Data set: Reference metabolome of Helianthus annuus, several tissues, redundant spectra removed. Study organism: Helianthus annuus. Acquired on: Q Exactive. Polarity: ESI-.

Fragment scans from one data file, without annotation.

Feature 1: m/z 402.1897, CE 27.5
61.988 | 1.00 / 317.212 | 0.11 / 402.190 | 0.45

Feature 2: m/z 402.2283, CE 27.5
61.988 | 1.00 / 126.832 | 0.25

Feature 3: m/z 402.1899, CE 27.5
61.988 | 1.00 / 317.211 | 0.05 / 402.189 | 0.37

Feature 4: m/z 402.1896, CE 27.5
61.988 | 1.00 / 317.212 | 0.06 / 402.190 | 0.38

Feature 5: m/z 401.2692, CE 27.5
99.045 | 0.01 / 101.061 | 0.01 / 301.209 | 0.01 / 401.265 | 1.00

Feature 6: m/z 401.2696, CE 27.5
61.988 | 0.01 / 69.636 | 0.02 / 301.217 | 0.01 / 401.269 | 1.00

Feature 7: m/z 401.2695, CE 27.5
168.215 | 0.01 / 289.248 | 0.01 / 314.049 | 0.01 / 401.269 | 1.00

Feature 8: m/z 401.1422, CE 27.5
61.988 | 0.11 / 99.926 | 0.18 / 100.934 | 0.10 / 115.921 | 0.59 / 116.921 | 0.03
116.929 | 0.07 / 401.143 | 1.00

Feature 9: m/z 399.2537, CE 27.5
69.859 | 0.01 / 99.045 | 0.01 / 299.201 | 0.01 / 399.254 | 1.00

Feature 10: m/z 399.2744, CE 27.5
87.009 | 0.08 / 311.259 | 0.08 / 317.213 | 0.08 / 337.275 | 1.00 / 338.278 | 0.15

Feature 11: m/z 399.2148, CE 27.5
317.212 | 1.00 / 318.215 | 0.14 / 399.214 | 0.37

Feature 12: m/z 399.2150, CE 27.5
317.212 | 1.00 / 318.215 | 0.14 / 399.214 | 0.35
